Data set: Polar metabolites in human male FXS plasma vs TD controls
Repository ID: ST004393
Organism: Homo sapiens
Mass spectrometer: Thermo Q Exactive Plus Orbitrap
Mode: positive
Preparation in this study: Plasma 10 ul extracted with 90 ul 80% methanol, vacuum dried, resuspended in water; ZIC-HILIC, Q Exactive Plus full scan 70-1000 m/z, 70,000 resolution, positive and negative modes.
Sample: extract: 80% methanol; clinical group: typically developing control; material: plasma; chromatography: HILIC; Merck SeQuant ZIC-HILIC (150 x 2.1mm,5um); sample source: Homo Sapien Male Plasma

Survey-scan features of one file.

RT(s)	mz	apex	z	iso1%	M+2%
223	105.104	7.5e4	-	-	-
223	122.096	7.1e4	-	-	-
223	85.040	6.4e4	-	-	-
223	207.076	5.9e4	-	-	-
224	119.085	1.1e5	-	-	-
224	142.122	7.9e4	-	-	-
224	103.087	7.0e4	-	-	-
224	135.092	7.0e4	-	-	-
224	876.799	5.9e4	-	-	-
224	169.133	5.8e4	-	-	-
224	815.698	5.4e4	-	-	-
226	207.017	9.9e4	-	-	-
226	195.076	8.1e4	-	-	-
226	178.086	5.4e4	-	-	-
226	228.123	4.8e4	-	-	-
227	123.085	4.6e5	-	-	-
227	108.081	8.3e4	-	-	-
227	247.051	6.8e4	-	-	-
227	116.090	6.1e4	-	-	-
227	271.074	5.6e4	-	-	-
227	221.092	5.3e4	-	-	-
229	185.092	2.3e5	-	-	-
229	154.061	1.4e5	-	-	-
229	236.035	1.2e5	-	-	-
229	203.121	7.5e4	-	-	-
229	220.040	6.6e4	-	-	-
229	228.134	6.1e4	-	-	-
229	97.040	5.7e4	-	-	-
229	605.605	5.0e4	-	-	-
230	261.087	8.8e4	-	-	-
230	186.076	8.7e4	-	-	-
230	134.060	7.8e4	-	-	-
230	150.091	6.2e4	-	-	-
230	158.173	5.9e4	-	-	-
231	277.199	1.8e5	-	-	-
231	129.139	8.8e4	-	-	-
231	229.154	7.7e4	-	-	-
231	409.183	5.3e4	-	-	-
233	240.102	3.1e5	-	-	-
233	169.072	1.4e5	-	-	-
233	550.628	9.0e4	-	-	-
233	281.116	8.7e4	-	-	-
233	405.199	8.5e4	-	-	-
233	280.121	8.3e4	-	-	-
233	208.022	7.7e4	-	-	-
233	209.095	7.4e4	-	-	-
233	112.112	7.1e4	-	-	-
233	214.107	7.0e4	-	-	-
233	123.066	6.2e4	-	-	-
233	113.060	6.1e4	-	-	-
233	122.060	5.2e4	-	-	-
234	97.076	5.6e5	-	-	-
234	151.061	4.7e5	-	-	-
234	138.055	1.6e5	-	-	-
234	241.093	1.4e5	-	-	-
234	114.128	1.3e5	-	-	-
234	206.081	1.2e5	-	-	-
234	284.196	7.9e4	-	-	-
234	122.077	7.7e4	-	-	-
234	166.134	6.8e4	-	-	-
234	87.044	6.5e4	-	-	-
234	207.028	6.4e4	-	-	-
234	163.111	5.9e4	-	-	-
234	283.175	5.6e4	-	-	-
234	453.209	5.3e4	-	-	-
236	319.165	2.1e5	-	-	-
236	284.331	8.0e4	-	-	-
236	251.096	6.1e4	-	-	-
237	388.253	6.2e4	-	-	-
239	146.060	4.1e5	-	-	-
239	187.071	1.1e5	-	-	-
239	312.130	8.9e4	-	-	-
239	207.124	5.8e4	-	-	-
239	174.102	5.0e4	-	-	-
240	118.065	2.3e5	-	-	-
240	144.081	2.0e5	-	-	-
240	230.247	2.0e5	-	-	-
240	248.141	1.6e5	-	-	-
240	151.116	1.6e5	-	-	-
240	215.102	1.4e5	-	-	-
240	180.088	1.2e5	-	-	-
240	206.117	1.2e5	-	-	-
240	178.086	6.6e4	-	-	-
240	160.061	6.5e4	-	-	-
241	161.096	9.6e4	-	-	-
241	161.128	9.5e4	-	-	-
241	170.060	5.9e4	-	-	-
241	152.034	5.3e4	-	-	-
243	285.099	4.2e5	1	24	-
243	146.137	9.8e4	-	-	-
243	145.032	8.8e4	-	-	-
243	209.128	7.6e4	-	-	-
243	174.112	7.3e4	-	-	-
243	71.061	6.8e4	-	-	-
243	236.073	6.5e4	-	-	-
244	107.061	2.3e5	-	-	-
244	170.081	2.0e5	-	-	-
244	202.107	1.3e5	-	-	-
244	175.098	7.9e4	-	-	-
244	75.056	5.8e4	-	-	-
244	234.185	5.8e4	-	-	-
246	149.071	4.2e5	-	-	-
246	167.081	3.2e5	-	-	-
246	140.082	2.6e5	-	-	-
246	263.139	1.9e5	-	-	-
246	118.123	1.3e5	-	-	-
246	194.129	1.1e5	-	-	-
246	149.082	1.1e5	-	-	-
246	175.086	8.8e4	-	-	-
246	205.118	8.1e4	-	-	-
246	206.154	6.5e4	-	-	-
246	91.095	6.5e4	-	-	-
246	204.138	6.4e4	-	-	-
246	163.107	6.3e4	-	-	-
246	344.227	5.9e4	-	-	-
247	118.082	1.2e5	-	-	-
247	365.105	1.1e5	-	-	-
247	182.092	1.0e5	-	-	-
247	210.123	9.9e4	-	-	-
247	118.083	9.0e4	-	-	-
247	206.102	9.0e4	-	-	-
247	167.101	8.8e4	-	-	-
247	156.077	8.5e4	-	-	-
247	227.139	5.5e4	-	-	-
249	126.066	1.4e5	-	-	-
249	235.080	9.6e4	-	-	-
249	261.121	9.4e4	-	-	-
249	239.248	8.6e4	-	-	-
249	200.058	7.5e4	-	-	-
249	117.066	6.4e4	-	-	-
249	388.253	5.5e4	-	-	-
250	230.140	3.0e5	-	-	-
250	184.060	8.8e4	-	-	-
250	203.121	6.4e4	-	-	-
252	257.113	2.8e5	-	-	-
252	128.953	1.2e5	-	-	-
252	115.050	9.3e4	-	-	-
252	249.144	8.5e4	-	-	-
252	238.118	6.1e4	-	-	-
252	163.111	5.5e4	-	-	-
253	128.071	4.6e5	-	-	-
253	186.112	4.0e5	-	-	-
253	194.092	1.8e5	-	-	-
253	148.087	1.6e5	-	-	-
253	173.128	1.3e5	-	-	-
253	165.066	1.1e5	-	-	-
253	164.082	9.9e4	-	-	-
253	198.123	9.5e4	-	-	-
253	212.139	7.4e4	-	-	-
253	106.053	6.5e4	-	-	-
253	154.072	6.3e4	-	-	-
253	333.168	6.1e4	-	-	-
253	184.144	6.0e4	-	-	-
253	248.077	5.6e4	-	-	-
254	87.092	4.0e5	-	-	-
254	109.076	2.6e5	-	-	-
254	158.129	2.1e5	-	-	-
254	162.058	9.9e4	-	-	-
254	303.123	8.2e4	-	-	-
254	252.048	6.9e4	-	-	-
254	287.123	6.3e4	-	-	-
254	133.079	5.2e4	-	-	-
256	134.027	5.5e5	-	-	-
256	244.097	1.7e5	-	-	-
256	276.180	1.2e5	-	-	-
256	230.149	1.1e5	-	-	-
256	255.155	8.2e4	-	-	-
256	421.173	6.9e4	-	-	-
256	343.189	6.6e4	-	-	-
256	183.080	5.4e4	-	-	-
256	226.118	4.7e4	-	-	-
256	122.060	4.6e4	-	-	-
257	126.103	5.3e5	-	-	-
257	88.022	3.4e5	-	-	-
257	160.133	2.5e5	-	-	-
257	165.113	2.4e5	-	-	-
257	232.040	2.1e5	-	-	-
257	191.048	1.9e5	-	-	-
257	132.121	1.6e5	-	-	-
257	197.128	1.5e5	-	-	-
257	176.037	1.3e5	-	-	-
257	190.097	1.1e5	-	-	-
257	170.092	7.3e4	-	-	-
257	223.165	6.2e4	-	-	-
257	267.173	6.1e4	-	-	-
257	136.067	5.9e4	-	-	-
257	435.165	5.7e4	-	-	-
257	150.066	4.7e4	-	-	-
259	89.108	1.5e5	-	-	-
259	179.092	1.0e5	-	-	-
259	180.129	9.1e4	-	-	-
259	129.055	8.3e4	-	-	-
259	112.112	6.9e4	-	-	-
259	156.102	5.4e4	-	-	-
260	112.051	3.2e5	-	-	-
260	137.082	2.0e5	-	-	-
260	132.065	1.8e5	-	-	-
260	184.108	1.1e5	-	-	-
260	193.108	8.5e4	-	-	-
260	119.118	7.5e4	-	-	-
260	172.112	6.2e4	-	-	-
260	168.102	5.9e4	-	-	-
260	283.140	5.3e4	-	-	-
262	212.103	3.2e5	-	-	-
262	138.066	1.7e5	-	-	-
262	177.066	7.3e4	-	-	-
262	127.039	6.2e4	-	-	-
263	200.092	3.6e5	-	-	-
263	168.076	1.1e5	-	-	-
263	183.076	6.6e4	-	-	-
263	206.067	5.6e4	-	-	-
263	142.134	4.9e4	-	-	-
264	99.056	2.0e5	-	-	-
264	144.113	1.1e5	-	-	-
264	400.243	7.6e4	-	-	-
264	219.134	6.5e4	-	-	-
266	271.092	9.1e4	-	-	-
266	277.154	8.3e4	-	-	-
266	416.373	7.8e4	-	-	-
266	134.118	7.7e4	-	-	-
266	206.129	5.5e4	-	-	-
267	250.093	4.8e5	-	-	-
267	220.118	4.6e5	-	-	-
267	150.077	3.4e5	-	-	-
267	160.097	2.7e5	-	-	-
267	189.123	2.6e5	-	-	-
267	164.092	1.9e5	-	-	-
267	89.071	9.0e4	-	-	-
267	130.065	8.8e4	-	-	-
267	232.118	5.9e4	-	-	-
267	255.243	5.8e4	-	-	-
267	204.138	5.6e4	-	-	-
267	207.087	5.5e4	-	-	-
267	156.065	4.9e4	-	-	-
269	217.118	2.1e5	-	-	-
269	176.071	1.8e5	-	-	-
269	269.100	1.0e5	-	-	-
269	119.086	8.9e4	-	-	-
269	152.057	8.5e4	-	-	-
269	163.108	8.0e4	-	-	-
269	103.087	7.4e4	-	-	-
269	174.102	7.4e4	-	-	-
269	177.113	7.2e4	-	-	-
269	116.090	6.8e4	-	-	-
269	214.143	6.7e4	-	-	-
269	232.083	6.4e4	-	-	-
269	130.106	5.7e4	-	-	-
269	355.368	4.8e4	-	-	-
270	186.076	9.1e4	-	-	-
270	204.123	8.9e4	-	-	-
270	139.098	8.5e4	-	-	-
270	227.064	8.2e4	-	-	-
270	174.112	6.1e4	-	-	-
270	193.154	5.6e4	-	-	-
270	157.061	4.9e4	-	-	-
272	145.097	4.8e5	-	-	-
272	205.082	2.5e5	-	-	-
272	146.117	2.0e5	-	-	-
272	145.032	1.2e5	-	-	-
272	200.237	9.5e4	-	-	-
272	192.102	9.5e4	-	-	-
272	135.092	8.7e4	-	-	-
273	143.154	4.0e5	-	-	-
273	126.074	2.1e5	-	-	-
273	187.144	1.1e5	-	-	-
273	221.092	9.4e4	-	-	-
273	161.071	8.2e4	-	-	-
273	176.107	7.4e4	-	-	-
274	155.154	2.4e5	-	-	-
274	84.045	1.9e5	-	-	-
274	168.149	1.0e5	-	-	-
274	82.066	9.6e4	-	-	-
276	114.027	5.6e5	-	-	-
276	193.097	2.5e5	-	-	-
276	188.055	2.4e5	-	-	-
276	116.107	2.4e5	-	-	-
276	137.051	1.9e5	-	-	-
276	210.133	1.9e5	-	-	-
276	211.107	1.8e5	-	-	-
276	150.102	1.4e5	-	-	-
276	99.043	1.2e5	-	-	-
276	172.133	8.9e4	-	-	-
276	284.331	8.5e4	-	-	-
276	211.144	7.3e4	-	-	-
276	167.154	6.5e4	-	-	-
277	114.080	5.9e5	-	-	-
277	258.170	3.2e5	-	-	-
277	155.092	2.1e5	-	-	-
277	289.046	1.9e5	-	-	-
277	127.058	1.5e5	-	-	-
277	112.040	1.4e5	-	-	-
277	168.066	1.4e5	-	-	-
277	260.149	9.7e4	-	-	-
279	86.072	4.1e5	-	-	-
279	158.030	1.5e5	-	-	-
279	291.044	1.3e5	-	-	-
279	114.661	1.0e5	-	-	-
280	228.122	5.9e5	-	-	-
280	170.096	1.1e5	-	-	-
282	164.118	1.0e5	-	-	-
282	214.099	1.0e5	-	-	-
282	169.133	7.5e4	-	-	-
283	281.127	3.9e5	-	-	-
283	227.137	1.6e5	-	-	-
283	159.076	1.6e5	-	-	-
284	174.058	2.8e5	-	-	-
284	179.118	1.9e5	-	-	-
284	151.097	1.8e5	-	-	-
284	121.076	1.7e5	-	-	-
284	222.112	1.5e5	-	-	-
284	85.029	1.2e5	-	-	-
284	171.072	1.1e5	-	-	-
286	325.153	4.5e5	-	-	-
286	192.069	2.1e5	-	-	-
286	170.092	1.9e5	-	-	-
287	210.050	5.4e5	-	-	-
287	122.071	2.1e5	-	-	-
287	207.112	1.2e5	-	-	-
287	196.108	9.1e4	-	-	-
287	227.063	7.9e4	-	-	-
287	213.094	7.2e4	-	-	-
289	144.081	5.8e5	1	19	-
289	181.053	3.4e5	-	-	-
289	152.082	1.7e5	-	-	-
289	244.063	1.6e5	-	-	-
289	154.020	1.4e5	-	-	-
289	121.065	1.3e5	-	-	-
289	245.149	1.2e5	-	-	-
289	242.284	8.7e4	-	-	-
290	105.070	1.9e5	-	-	-
290	190.097	1.3e5	-	-	-
290	225.123	1.2e5	-	-	-
290	274.107	9.9e4	-	-	-
290	397.111	8.6e4	-	-	-
292	180.138	6.0e5	-	-	-
292	149.060	4.9e5	-	-	-
292	91.055	4.1e5	-	-	-
292	131.049	4.0e5	-	-	-
292	190.086	3.5e5	-	-	-
292	148.087	1.3e5	-	-	-
292	149.128	1.3e5	-	-	-
292	191.081	1.3e5	-	-	-
292	220.133	8.4e4	-	-	-
292	782.567	7.4e4	-	-	-
292	421.137	6.8e4	-	-	-
292	102.047	6.3e4	-	-	-
293	241.154	5.3e5	1	16	-
293	107.049	2.6e5	-	-	-
293	120.085	2.3e5	-	-	-
293	346.090	1.9e5	-	-	-
293	121.078	1.3e5	-	-	-
293	119.118	1.2e5	-	-	-
293	119.069	1.1e5	-	-	-
293	139.098	8.9e4	-	-	-
293	257.149	8.5e4	-	-	-
293	75.056	7.6e4	-	-	-
294	244.096	9.9e4	-	-	-
294	183.077	9.8e4	-	-	-
294	207.017	9.0e4	-	-	-
294	127.050	8.0e4	-	-	-
294	147.055	7.7e4	-	-	-
294	172.112	6.3e4	-	-	-
294	222.123	5.8e4	-	-	-
296	200.128	2.4e5	-	-	-
296	137.082	1.6e5	-	-	-
296	328.139	1.5e5	-	-	-
296	270.108	1.1e5	-	-	-
296	105.074	8.9e4	-	-	-
296	228.102	7.8e4	-	-	-
296	167.101	7.7e4	-	-	-
297	136.087	2.6e5	-	-	-
297	154.053	9.5e4	-	-	-
297	546.488	7.4e4	-	-	-
297	313.175	7.2e4	-	-	-
297	177.095	6.2e4	-	-	-
297	240.142	5.9e4	-	-	-
297	142.063	5.5e4	-	-	-
299	88.112	4.7e5	-	-	-
299	161.128	4.3e5	-	-	-
299	230.117	1.4e5	-	-	-
299	182.084	8.3e4	-	-	-
299	134.071	8.1e4	-	-	-
300	250.093	4.4e5	-	-	-
300	126.066	2.4e5	-	-	-
300	316.136	1.7e5	-	-	-
300	184.108	1.5e5	-	-	-
300	202.108	1.0e5	-	-	-
300	87.056	8.8e4	-	-	-
300	103.087	7.8e4	-	-	-
300	383.217	7.4e4	-	-	-
300	445.164	5.5e4	-	-	-
302	294.154	4.0e5	1	19	-
302	222.112	1.2e5	-	-	-
302	170.064	1.1e5	-	-	-
302	161.096	7.9e4	-	-	-
302	160.062	5.3e4	-	-	-
303	143.118	5.2e5	-	-	-
303	214.143	1.0e5	-	-	-
303	174.112	8.7e4	-	-	-
303	138.043	8.6e4	-	-	-
